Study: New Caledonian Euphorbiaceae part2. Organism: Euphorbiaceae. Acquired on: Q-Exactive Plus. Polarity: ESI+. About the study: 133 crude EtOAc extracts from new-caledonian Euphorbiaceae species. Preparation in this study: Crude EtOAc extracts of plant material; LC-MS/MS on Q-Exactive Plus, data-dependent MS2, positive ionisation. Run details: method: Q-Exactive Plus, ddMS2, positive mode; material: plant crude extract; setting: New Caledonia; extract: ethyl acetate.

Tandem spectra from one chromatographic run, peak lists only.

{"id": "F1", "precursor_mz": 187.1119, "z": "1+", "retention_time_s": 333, "moz": [63.8862, 79.0548, 117.0702, 121.0650, 129.0699, 131.0856, 141.0702, 144.0569, 144.0935, 145.0650, 145.1010, 146.0729, 154.0775, 157.0648, 158.0728, 159.0806, 159.1169, 160.0837, 169.1013, 172.0884, 173.0916, 187.1118], "intensity": [5, 3, 2, 2, 2, 12, 4, 2, 2, 5, 2, 3, 2, 1, 23, 45, 15, 3, 6, 35, 2, 100]}

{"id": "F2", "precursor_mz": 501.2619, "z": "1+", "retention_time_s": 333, "moz": [107.9250, 147.0806, 202.0603, 203.0681, 204.0714, 273.9115, 306.1885, 321.1816, 333.0489, 388.7353, 401.3815, 423.2972, 493.5363, 501.2611], "intensity": [2, 3, 11, 84, 4, 2, 2, 29, 3, 2, 2, 2, 2, 100]}

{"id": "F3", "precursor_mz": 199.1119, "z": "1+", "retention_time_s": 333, "moz": [121.0650, 129.0702, 141.0697, 143.0857, 145.0648, 155.0856, 156.0935, 157.1018, 158.0728, 159.0798, 165.0698, 166.0777, 169.0647, 171.0805, 171.1168, 172.0833, 181.1015, 183.0807, 184.0885, 185.0917, 197.0961, 199.1119], "intensity": [4, 4, 2, 10, 2, 2, 7, 3, 22, 3, 3, 5, 8, 36, 8, 3, 7, 7, 85, 7, 3, 100]}

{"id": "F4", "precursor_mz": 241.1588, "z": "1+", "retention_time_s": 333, "moz": [81.0704, 84.9601, 93.0702, 95.0859, 147.0804, 157.1008, 159.0804, 161.0961, 171.0803, 171.1175, 173.0962, 184.0877, 185.0961, 186.1025, 197.0965, 198.1019, 199.1118, 200.1169, 212.1193, 213.1273, 226.1351, 241.1587], "intensity": [9, 5, 5, 7, 37, 3, 7, 17, 11, 3, 13, 3, 42, 7, 4, 7, 40, 5, 9, 18, 6, 100]}

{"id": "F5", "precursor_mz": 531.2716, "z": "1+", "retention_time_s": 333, "moz": [57.0708, 186.0654, 187.0691, 196.1579, 202.0601, 217.0838, 293.8005, 337.1772, 338.1808, 344.1581, 352.1497, 411.3090, 420.4375, 531.2711], "intensity": [3, 29, 19, 3, 6, 35, 3, 46, 4, 3, 2, 3, 3, 100]}

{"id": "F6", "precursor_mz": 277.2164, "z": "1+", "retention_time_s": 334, "moz": [55.0549, 67.0549, 69.0705, 79.0548, 81.0704, 83.0860, 91.0546, 93.0703, 95.0860, 107.0859, 109.1015, 119.0859, 121.1014, 122.1049, 133.1012, 135.1169, 147.1168, 149.1325, 159.1168, 161.1325, 163.1116, 277.2162], "intensity": [4, 32, 5, 26, 29, 10, 8, 48, 23, 30, 8, 5, 100, 5, 7, 53, 6, 12, 4, 4, 4, 20]}

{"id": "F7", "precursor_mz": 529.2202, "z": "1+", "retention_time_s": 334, "moz": [171.0415, 186.0652, 187.0708, 335.1230, 349.1404, 529.2180], "intensity": [12, 100, 8, 2, 4, 12]}

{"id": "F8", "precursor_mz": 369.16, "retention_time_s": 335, "moz": [64.0887, 116.0707, 131.0002, 143.0001, 145.0160, 157.0159, 158.9952, 167.0364, 169.0161, 170.9950, 173.0112, 174.9900, 181.0526, 185.0107, 189.0056, 199.0263, 203.0212, 211.0269, 213.0418, 217.0370, 239.0584, 253.0735], "intensity": [8, 5, 15, 13, 4, 7, 5, 4, 4, 21, 4, 53, 4, 66, 100, 41, 46, 5, 14, 8, 4, 7]}

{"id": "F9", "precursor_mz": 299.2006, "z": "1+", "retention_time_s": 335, "moz": [83.0860, 99.0810, 109.1013, 147.0806, 161.0960, 171.0805, 173.0961, 185.0953, 187.1116, 197.0961, 199.1118, 201.1275, 211.1115, 213.1272, 214.1307, 215.1432, 225.1274, 227.1424, 239.1431, 241.1588, 271.2059, 281.1898], "intensity": [7, 11, 7, 15, 7, 7, 49, 12, 39, 13, 33, 17, 45, 100, 7, 13, 22, 8, 11, 8, 7, 26]}

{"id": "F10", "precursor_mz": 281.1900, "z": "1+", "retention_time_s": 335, "moz": [69.0704, 83.0861, 95.0859, 109.1014, 147.0804, 159.0804, 161.0961, 171.0808, 173.0960, 185.0960, 187.1116, 197.0961, 199.1117, 211.1116, 212.1157, 225.1273, 237.1273, 239.1429, 252.1507, 253.1580, 266.1665, 281.1895], "intensity": [8, 10, 37, 41, 19, 9, 9, 8, 51, 21, 38, 26, 19, 100, 9, 70, 10, 32, 23, 13, 8, 67]}

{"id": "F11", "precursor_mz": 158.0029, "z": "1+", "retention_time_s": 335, "moz": [55.9351, 74.9381, 76.9335, 78.9976, 92.9485, 94.9439, 97.0080, 102.0917, 106.9923, 115.9643, 116.9606, 117.9597, 125.0026, 128.9509, 130.0079, 133.9747, 135.9455, 135.9701, 146.9612, 148.0182], "intensity": [6, 21, 8, 17, 8, 2, 32, 6, 88, 56, 2, 24, 100, 6, 3, 10, 3, 4, 2, 3]}

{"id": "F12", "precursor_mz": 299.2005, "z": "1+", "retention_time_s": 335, "moz": [55.0549, 83.0861, 99.0807, 147.0804, 171.0803, 173.0961, 174.0993, 185.0957, 187.1117, 188.1150, 197.0958, 198.1033, 199.1116, 201.1275, 211.1116, 212.1155, 213.1273, 214.1306, 215.1433, 225.1272, 239.1426, 281.1899], "intensity": [12, 14, 11, 16, 12, 62, 12, 16, 46, 12, 15, 10, 34, 20, 56, 16, 100, 28, 14, 24, 11, 22]}

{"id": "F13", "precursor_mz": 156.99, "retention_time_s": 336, "moz": [74.9381, 78.9976, 92.9485, 97.0080, 106.9923, 115.9643, 116.9727, 125.0026, 133.9747], "intensity": [31, 5, 10, 8, 24, 100, 2, 25, 18]}

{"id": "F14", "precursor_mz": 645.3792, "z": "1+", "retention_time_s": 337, "moz": [147.0806, 159.0802, 171.0805, 171.1172, 173.0955, 185.0960, 187.1119, 189.0916, 197.1319, 199.1115, 201.1278, 211.1122, 213.1274, 231.1015, 239.1430, 241.1587, 257.1178, 259.1323, 283.1701, 287.1629, 329.1754, 347.1850], "intensity": [32, 6, 17, 6, 7, 38, 20, 5, 7, 95, 7, 46, 5, 100, 8, 27, 7, 7, 6, 8, 8, 23]}

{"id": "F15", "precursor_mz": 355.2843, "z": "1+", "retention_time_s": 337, "moz": [55.0550, 57.0706, 67.0548, 69.0705, 79.0547, 81.0704, 83.0860, 93.0703, 95.0859, 97.1015, 107.0858, 109.1014, 121.1013, 123.1171, 133.1014, 135.1167, 147.1169, 149.1322, 161.1323, 175.1479, 245.2260, 263.2376], "intensity": [21, 19, 57, 54, 19, 100, 48, 29, 98, 33, 28, 69, 50, 33, 26, 25, 30, 21, 29, 21, 30, 29]}

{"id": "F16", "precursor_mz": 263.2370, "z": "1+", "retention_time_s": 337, "moz": [57.0706, 67.0548, 69.0704, 71.0861, 79.0546, 81.0704, 83.0860, 93.0703, 95.0859, 107.0858, 109.1014, 119.0857, 121.1013, 123.1169, 133.1011, 135.1168, 147.1167, 149.1325, 161.1323, 163.1479, 245.2262, 263.2365], "intensity": [19, 62, 21, 13, 12, 96, 22, 21, 100, 15, 63, 15, 23, 27, 20, 13, 15, 12, 15, 14, 24, 25]}

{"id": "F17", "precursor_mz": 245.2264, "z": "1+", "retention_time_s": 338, "moz": [67.0549, 69.0705, 79.0547, 81.0704, 91.0546, 93.0703, 95.0859, 105.0702, 107.0858, 109.1014, 119.0857, 121.1013, 123.1170, 133.1012, 135.1170, 147.1168, 149.1325, 161.1324, 163.1481, 175.1482, 189.1635, 245.2263], "intensity": [38, 20, 24, 53, 30, 48, 63, 25, 41, 28, 42, 64, 17, 72, 24, 55, 31, 84, 40, 50, 20, 100]}

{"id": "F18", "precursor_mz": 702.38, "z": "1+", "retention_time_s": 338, "moz": [185.0416, 347.0949, 539.3188, 540.3223, 541.3243, 702.3748], "intensity": [3, 5, 100, 46, 3, 54]}

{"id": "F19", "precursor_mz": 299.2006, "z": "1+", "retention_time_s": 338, "moz": [107.0858, 109.1013, 121.1012, 131.0854, 143.0857, 145.1011, 147.0804, 149.0959, 159.1169, 169.1012, 173.0960, 187.1115, 197.0962, 199.1116, 201.1275, 211.1116, 213.1272, 215.1430, 225.1270, 239.1433, 281.1896, 299.1998], "intensity": [17, 18, 18, 21, 17, 67, 45, 27, 29, 17, 60, 78, 18, 38, 21, 62, 100, 16, 25, 18, 39, 33]}

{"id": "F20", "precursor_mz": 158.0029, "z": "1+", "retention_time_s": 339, "moz": [55.9351, 74.9380, 76.9335, 78.9975, 92.9485, 94.9437, 97.0079, 102.0917, 106.9922, 115.9642, 116.9616, 117.9596, 125.0026, 128.9507, 130.0077, 133.9746, 135.9453, 135.9700, 148.0184, 158.0031], "intensity": [6, 19, 7, 17, 7, 2, 30, 6, 85, 53, 3, 21, 100, 6, 3, 9, 2, 4, 2, 2]}

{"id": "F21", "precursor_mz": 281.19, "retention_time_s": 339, "moz": [55.0549, 67.0549, 69.0705, 81.0703, 83.0860, 93.0703, 95.0859, 97.1015, 109.1015, 121.1013, 147.0809, 173.0962, 185.0958, 187.1119, 197.0961, 199.1116, 211.1116, 225.1272, 238.1351, 239.1429, 252.1514, 281.1900], "intensity": [18, 27, 24, 33, 27, 12, 50, 17, 50, 12, 16, 52, 15, 31, 38, 18, 100, 60, 13, 46, 18, 93]}

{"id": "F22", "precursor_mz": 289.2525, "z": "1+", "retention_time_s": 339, "moz": [69.0704, 81.0704, 83.0860, 93.0702, 95.0859, 107.0858, 109.1014, 119.0857, 121.1014, 123.1170, 135.1168, 137.1325, 149.1324, 153.1272, 161.1324, 163.1479, 165.1273, 175.1480, 193.1588, 207.1742, 271.2411, 289.2520], "intensity": [38, 47, 25, 36, 85, 53, 100, 26, 54, 40, 53, 42, 50, 26, 28, 40, 28, 35, 46, 61, 25, 63]}

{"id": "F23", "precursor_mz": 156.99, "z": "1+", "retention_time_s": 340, "moz": [74.9381, 78.9975, 92.9485, 97.0079, 106.9922, 115.9642, 125.0026, 133.9747], "intensity": [31, 4, 11, 7, 20, 100, 22, 18]}

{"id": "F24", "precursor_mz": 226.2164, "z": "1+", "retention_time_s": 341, "moz": [55.0549, 57.0705, 69.0704, 71.0861, 81.0703, 83.0859, 93.0701, 95.0860, 97.0650, 97.1015, 100.0760, 107.0855, 109.1014, 111.0805, 111.1168, 114.0913, 121.1013, 135.1168, 149.1327, 191.1794, 192.9115, 226.2161], "intensity": [22, 38, 100, 24, 30, 63, 18, 37, 19, 52, 26, 19, 23, 21, 31, 25, 26, 31, 13, 36, 13, 27]}

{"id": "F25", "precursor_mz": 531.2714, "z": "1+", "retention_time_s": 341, "moz": [218.0545, 233.0781, 234.0824, 321.1818, 322.1858, 531.2692], "intensity": [15, 100, 6, 43, 3, 44]}

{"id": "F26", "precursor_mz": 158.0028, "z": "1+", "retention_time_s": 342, "moz": [55.9351, 74.9380, 76.9334, 78.9975, 92.9484, 94.9439, 97.0079, 102.0916, 106.9922, 115.9642, 116.9607, 117.9596, 125.0025, 128.9507, 130.0079, 133.9746, 135.9453, 135.9700, 146.9611, 148.0182], "intensity": [6, 21, 8, 17, 7, 2, 32, 6, 89, 58, 3, 25, 100, 7, 3, 10, 3, 4, 3, 2]}

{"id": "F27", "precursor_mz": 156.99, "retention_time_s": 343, "moz": [74.9381, 78.9975, 92.9485, 97.0080, 106.9923, 115.9643, 116.9727, 125.0027, 133.9747], "intensity": [33, 4, 10, 8, 21, 100, 2, 24, 18]}

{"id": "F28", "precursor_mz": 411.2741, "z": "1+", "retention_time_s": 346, "moz": [55.0549, 67.0548, 69.0705, 79.0547, 81.0703, 83.0860, 91.0547, 93.0702, 95.0859, 97.1016, 105.0701, 107.0858, 109.1014, 119.0857, 121.1012, 133.1012, 135.1168, 147.1167, 149.1324, 159.1165, 161.1328, 165.1272], "intensity": [27, 72, 42, 38, 83, 40, 25, 66, 74, 20, 16, 48, 36, 28, 100, 29, 73, 28, 24, 17, 17, 18]}

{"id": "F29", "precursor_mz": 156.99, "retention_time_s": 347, "moz": [74.9380, 78.9974, 92.9484, 97.0079, 106.9922, 115.9642, 116.9727, 125.0026, 133.9746], "intensity": [30, 3, 10, 7, 18, 100, 2, 20, 18]}

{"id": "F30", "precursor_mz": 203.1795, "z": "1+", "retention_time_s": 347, "moz": [67.0547, 69.0704, 81.0704, 83.0862, 84.9601, 91.0546, 93.0702, 95.0859, 105.0701, 107.0857, 109.1014, 119.0857, 121.1013, 123.1169, 133.1012, 135.1165, 147.1168, 161.1323, 162.9736, 175.1482, 180.9837, 203.1793], "intensity": [6, 10, 29, 8, 28, 12, 14, 52, 58, 39, 52, 37, 22, 11, 53, 9, 94, 32, 6, 15, 7, 100]}
